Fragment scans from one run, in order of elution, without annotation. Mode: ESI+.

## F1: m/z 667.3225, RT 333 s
m/z	relative abundance
129.102	2
167.059	4
185.070	7
195.056	3
197.125	2
213.063	8
219.084	3
230.132	3
264.112	99
265.116	19
292.107	100
293.109	18
340.196	3
622.028	6

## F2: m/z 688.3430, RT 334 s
m/z	relative abundance
116.070	19
183.149	77
211.143	74
212.145	12
229.153	9
250.061	14
268.071	33
326.206	25
327.209	8
335.149	100
336.153	23
363.143	79
364.147	18
460.193	15

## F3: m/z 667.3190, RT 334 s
m/z	relative abundance
137.065	3
137.081	3
207.133	4
212.139	3
213.065	5
223.159	4
229.157	4
244.126	4
264.113	79
265.115	10
292.107	100
293.111	16
539.999	3
622.026	17

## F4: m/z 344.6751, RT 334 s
m/z	relative abundance
105.033	36
116.069	21
183.092	11
194.073	10
222.066	11
231.122	11
250.060	39
251.064	13
267.087	12
268.071	91
269.072	19
279.084	23
335.149	100
336.151	18

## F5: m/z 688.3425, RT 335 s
m/z	relative abundance
116.070	22
183.149	75
184.156	11
211.143	55
229.155	9
250.062	11
268.071	33
279.084	9
326.207	22
335.149	100
336.152	23
363.145	48
364.148	12
460.194	19

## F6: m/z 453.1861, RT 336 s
m/z	relative abundance
107.085	9
110.071	17
129.103	11
136.077	9
158.104	11
237.128	9
257.079	8
269.108	10
283.081	9
304.768	9
305.165	9
319.112	11
323.112	8
453.187	100

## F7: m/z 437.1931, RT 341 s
m/z	relative abundance
84.087	19
110.985	18
124.022	19
130.105	18
162.098	27
211.146	26
219.152	18
223.148	19
244.127	23
277.159	22
293.101	17
296.928	19
297.242	20
437.194	100

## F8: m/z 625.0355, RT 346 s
m/z	relative abundance
331.953	2
351.959	2
393.968	3
413.975	2
415.971	2
455.985	3
475.993	3
477.988	5
540.005	12
541.006	3
558.016	4
559.017	2
622.028	100
623.030	32

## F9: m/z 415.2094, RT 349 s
m/z	relative abundance
107.089	22
110.073	16
119.085	100
120.086	17
129.104	13
133.064	18
171.030	16
186.123	12
257.168	12
306.199	12
317.059	12
324.109	13
328.104	15
396.696	12

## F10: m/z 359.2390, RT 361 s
m/z	relative abundance
110.072	3
133.065	11
141.067	3
145.077	3
145.101	3
167.061	14
185.069	4
185.147	3
213.064	3
311.086	8
314.126	9
315.132	3
357.201	5
359.239	100

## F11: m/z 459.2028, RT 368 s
m/z	relative abundance
85.119	8
110.074	7
124.082	7
138.065	7
185.073	19
195.053	11
213.065	12
266.127	100
267.129	20
268.134	9
294.121	9
299.258	18
314.121	11
419.216	51

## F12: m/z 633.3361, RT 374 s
m/z	relative abundance
107.872	8
183.147	13
211.145	17
213.066	12
280.143	100
282.150	11
295.208	8
308.137	87
335.151	10
338.132	7
353.167	9
405.197	11
437.186	16
599.799	8

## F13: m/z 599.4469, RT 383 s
m/z	relative abundance
116.069	12
124.020	10
262.262	12
309.172	11
311.218	100
312.219	27
313.223	12
327.187	11
335.203	10
360.233	11
409.925	11
438.190	12
451.187	10
597.282	11

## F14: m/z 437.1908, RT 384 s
m/z	relative abundance
110.070	9
116.075	10
119.089	9
146.058	8
169.045	10
232.106	8
243.204	8
280.147	10
281.895	8
303.119	10
327.104	9
351.154	10
427.211	8
437.191	100

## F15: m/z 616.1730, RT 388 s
m/z	relative abundance
84.080	21
122.097	13
136.066	14
139.088	12
215.133	13
219.108	12
243.126	12
537.842	12
557.163	35
557.234	14
557.293	11
558.164	19
614.181	17
616.173	100

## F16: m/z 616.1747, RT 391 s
m/z	relative abundance
102.048	8
122.027	8
130.087	7
287.198	10
310.293	7
348.982	8
381.216	9
392.396	7
401.226	8
540.009	8
555.173	7
557.163	32
558.164	15
616.175	100

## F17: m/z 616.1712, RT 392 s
m/z	relative abundance
148.119	9
156.126	8
237.112	9
343.223	10
352.250	9
498.145	10
535.848	9
557.162	33
558.017	9
558.163	12
567.982	9
577.262	8
614.180	16
616.173	100

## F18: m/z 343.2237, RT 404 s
m/z	relative abundance
84.077	11
110.096	12
169.099	14
178.075	17
182.034	12
194.133	11
196.121	14
223.072	17
252.070	11
269.195	13
294.150	13
303.153	12
341.202	19
343.220	100

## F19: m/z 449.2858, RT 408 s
m/z	relative abundance
143.085	13
170.054	13
201.132	16
202.070	15
243.112	22
276.120	24
277.124	13
325.273	15
334.134	15
336.132	17
362.145	14
389.250	15
405.229	15
449.286	100

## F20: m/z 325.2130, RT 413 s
m/z	relative abundance
96.090	12
97.102	14
116.070	13
121.104	13
128.126	12
139.130	12
141.090	11
162.090	11
163.059	11
167.086	12
197.138	12
270.048	11
323.191	11
325.211	100

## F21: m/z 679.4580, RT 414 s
m/z	relative abundance
84.079	7
102.055	7
126.058	10
140.070	7
166.057	8
209.060	8
239.203	8
287.078	7
337.098	7
351.202	9
365.136	14
537.486	15
538.497	10
679.456	100

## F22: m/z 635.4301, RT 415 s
m/z	relative abundance
135.048	4
184.073	4
187.116	3
252.091	4
310.038	3
329.182	4
330.148	3
337.195	4
346.206	3
355.027	3
365.134	18
374.112	3
633.410	3
635.431	100

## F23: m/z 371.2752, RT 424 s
m/z	relative abundance
81.070	12
93.989	11
109.033	11
151.117	13
184.890	8
193.154	8
195.114	10
216.047	10
243.170	8
244.971	8
269.036	12
305.250	9
328.233	10
371.275	100

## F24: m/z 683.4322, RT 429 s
m/z	relative abundance
86.099	8
116.072	9
144.102	8
335.123	7
404.232	7
406.253	18
454.838	7
463.181	7
503.851	7
509.391	10
509.455	8
534.602	8
539.692	8
683.431	100

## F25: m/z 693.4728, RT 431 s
m/z	relative abundance
95.086	6
109.101	7
137.129	10
237.222	13
239.235	14
301.138	7
506.321	6
521.454	6
523.472	23
549.485	56
550.488	52
551.500	6
552.512	11
693.473	100

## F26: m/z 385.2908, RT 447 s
m/z	relative abundance
105.069	2
159.110	3
189.166	3
193.184	3
197.133	3
206.062	3
245.012	3
324.329	4
327.230	13
331.071	3
332.124	2
339.112	3
343.206	3
385.292	100

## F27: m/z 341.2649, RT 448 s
m/z	relative abundance
147.081	10
157.103	7
159.116	9
163.150	8
173.137	8
188.050	8
196.051	8
198.100	9
216.097	8
293.247	7
297.185	8
301.180	7
319.048	8
341.266	100

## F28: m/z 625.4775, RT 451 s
m/z	relative abundance
327.229	12
328.233	3
331.953	3
393.970	5
413.975	3
415.973	3
455.985	4
475.992	4
477.989	5
540.005	13
541.005	6
558.014	4
622.028	100
623.031	47

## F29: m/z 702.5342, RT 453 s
m/z	relative abundance
89.059	44
95.085	16
133.086	76
164.009	14
177.110	42
321.242	15
322.238	17
327.231	17
395.246	14
407.389	14
503.308	38
504.312	17
563.500	100
564.503	25

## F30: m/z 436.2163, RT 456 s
m/z	relative abundance
95.062	16
116.019	15
120.997	19
137.047	15
162.022	100
164.027	15
208.013	14
218.112	13
222.020	20
262.075	14
298.066	13
349.108	14
374.824	14
394.214	22

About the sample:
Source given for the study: environmental samples
Instrument: maXis
Study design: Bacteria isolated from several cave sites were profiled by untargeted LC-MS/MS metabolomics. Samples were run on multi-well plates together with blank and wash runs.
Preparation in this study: C18 reversed-phase UHPLC on a Bruker maXis Impact, positive polarity LC-MS/MS.
Setting: cave
Material: bacterial isolate
Dataset: Cave Bacteria Metabolic Profiling
Keywords: Cave Bacteria
MassIVE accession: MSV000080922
